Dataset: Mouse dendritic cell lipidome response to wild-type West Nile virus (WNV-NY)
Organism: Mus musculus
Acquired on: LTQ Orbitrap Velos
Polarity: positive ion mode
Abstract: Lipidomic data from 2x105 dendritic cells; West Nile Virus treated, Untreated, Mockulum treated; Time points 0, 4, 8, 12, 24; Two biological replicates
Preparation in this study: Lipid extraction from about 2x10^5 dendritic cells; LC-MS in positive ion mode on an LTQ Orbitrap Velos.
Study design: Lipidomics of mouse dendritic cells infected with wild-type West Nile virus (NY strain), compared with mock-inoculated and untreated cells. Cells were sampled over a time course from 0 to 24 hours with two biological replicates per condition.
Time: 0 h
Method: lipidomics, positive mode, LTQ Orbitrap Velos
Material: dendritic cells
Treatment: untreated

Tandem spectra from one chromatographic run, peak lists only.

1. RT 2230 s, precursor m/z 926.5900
│ m/z │ height [%] │
│ 241.242 │ 3 │
│ 315.266 │ 4 │
│ 321.126 │ 3 │
│ 340.101 │ 9 │
│ 463.490 │ 3 │
│ 524.137 │ 4 │
│ 552.239 │ 100 │
│ 553.326 │ 12 │
│ 602.357 │ 3 │
│ 659.500 │ 4 │
│ 724.288 │ 3 │
│ 799.972 │ 4 │
│ 909.468 │ 13 │
│ 910.448 │ 5 │

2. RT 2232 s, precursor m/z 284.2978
│ m/z │ height [%] │
│ 99.130 │ 5 │
│ 115.097 │ 3 │
│ 116.145 │ 6 │
│ 123.145 │ 3 │
│ 124.141 │ 5 │
│ 137.129 │ 3 │
│ 142.148 │ 4 │
│ 153.137 │ 4 │
│ 163.158 │ 3 │
│ 165.196 │ 4 │
│ 226.281 │ 5 │
│ 248.306 │ 21 │
│ 249.315 │ 55 │
│ 267.298 │ 100 │

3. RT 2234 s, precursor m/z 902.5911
│ m/z │ height [%] │
│ 309.118 │ 11 │
│ 311.291 │ 39 │
│ 312.337 │ 11 │
│ 565.187 │ 12 │
│ 601.688 │ 10 │
│ 603.761 │ 100 │
│ 604.602 │ 16 │
│ 620.196 │ 13 │
│ 621.461 │ 48 │
│ 712.603 │ 20 │
│ 764.195 │ 19 │
│ 867.738 │ 10 │
│ 884.599 │ 26 │
│ 885.732 │ 59 │

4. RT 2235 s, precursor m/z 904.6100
│ m/z │ height [%] │
│ 311.386 │ 29 │
│ 605.756 │ 19 │
│ 621.564 │ 28 │
│ 622.389 │ 15 │
│ 624.551 │ 8 │
│ 711.116 │ 7 │
│ 732.613 │ 11 │
│ 776.296 │ 13 │
│ 829.399 │ 11 │
│ 848.890 │ 13 │
│ 858.637 │ 7 │
│ 869.822 │ 17 │
│ 887.142 │ 11 │
│ 887.826 │ 100 │

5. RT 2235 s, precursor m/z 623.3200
│ m/z │ height [%] │
│ 147.118 │ 5 │
│ 148.122 │ 3 │
│ 189.165 │ 2 │
│ 239.049 │ 2 │
│ 245.000 │ 5 │
│ 295.113 │ 2 │
│ 296.116 │ 2 │
│ 321.032 │ 2 │
│ 377.096 │ 4 │
│ 378.098 │ 4 │
│ 433.159 │ 19 │
│ 434.162 │ 32 │
│ 435.165 │ 14 │
│ 623.324 │ 100 │

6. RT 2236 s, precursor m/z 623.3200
│ m/z │ height [%] │
│ 336.240 │ 6 │
│ 352.225 │ 6 │
│ 377.144 │ 11 │
│ 378.142 │ 12 │
│ 417.217 │ 12 │
│ 433.231 │ 66 │
│ 434.229 │ 100 │
│ 435.209 │ 27 │
│ 454.188 │ 10 │
│ 509.230 │ 6 │
│ 510.299 │ 26 │
│ 511.267 │ 21 │
│ 566.364 │ 34 │
│ 567.336 │ 55 │

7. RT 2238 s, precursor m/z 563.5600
│ m/z │ height [%] │
│ 237.284 │ 2 │
│ 265.207 │ 2 │
│ 282.237 │ 100 │
│ 283.276 │ 5 │
│ 311.359 │ 6 │
│ 335.355 │ 4 │
│ 474.906 │ 3 │
│ 476.187 │ 3 │
│ 491.484 │ 3 │
│ 507.170 │ 3 │
│ 533.217 │ 6 │
│ 545.391 │ 12 │
│ 546.712 │ 6 │

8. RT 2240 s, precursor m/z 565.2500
│ m/z │ height [%] │
│ 215.099 │ 5 │
│ 241.190 │ 3 │
│ 271.179 │ 10 │
│ 279.121 │ 6 │
│ 282.218 │ 3 │
│ 284.332 │ 2 │
│ 335.178 │ 14 │
│ 453.092 │ 9 │
│ 509.191 │ 100 │

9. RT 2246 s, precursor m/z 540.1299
│ m/z │ height [%] │
│ 283.178 │ 13 │
│ 285.226 │ 11 │
│ 410.350 │ 10 │
│ 465.827 │ 7 │
│ 468.532 │ 7 │
│ 477.481 │ 10 │
│ 482.383 │ 8 │
│ 484.407 │ 11 │
│ 495.383 │ 10 │
│ 505.394 │ 11 │
│ 507.141 │ 10 │
│ 521.645 │ 9 │
│ 522.596 │ 51 │
│ 523.267 │ 100 │

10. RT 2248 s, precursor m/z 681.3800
│ m/z │ height [%] │
│ 195.060 │ 16 │
│ 355.664 │ 9 │
│ 579.406 │ 7 │
│ 580.389 │ 10 │
│ 609.735 │ 8 │
│ 621.568 │ 33 │
│ 622.505 │ 100 │
│ 623.554 │ 9 │
│ 628.519 │ 7 │
│ 636.488 │ 26 │
│ 642.141 │ 6 │
│ 663.522 │ 14 │
│ 664.556 │ 10 │
│ 665.570 │ 7 │

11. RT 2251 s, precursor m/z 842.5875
│ m/z │ height [%] │
│ 425.372 │ 46 │
│ 495.781 │ 50 │
│ 523.431 │ 51 │
│ 549.693 │ 47 │
│ 551.632 │ 46 │
│ 559.443 │ 52 │
│ 584.240 │ 46 │
│ 585.645 │ 56 │
│ 593.223 │ 49 │
│ 722.437 │ 51 │
│ 807.748 │ 100 │
│ 823.787 │ 80 │
│ 824.783 │ 81 │
│ 825.734 │ 81 │

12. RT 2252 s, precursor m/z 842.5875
│ m/z │ height [%] │
│ 358.319 │ 53 │
│ 523.526 │ 42 │
│ 559.571 │ 69 │
│ 573.626 │ 41 │
│ 624.371 │ 60 │
│ 711.555 │ 42 │
│ 753.672 │ 44 │
│ 783.661 │ 43 │
│ 787.414 │ 43 │
│ 789.509 │ 67 │
│ 798.529 │ 41 │
│ 824.437 │ 93 │
│ 825.332 │ 100 │
│ 826.148 │ 59 │
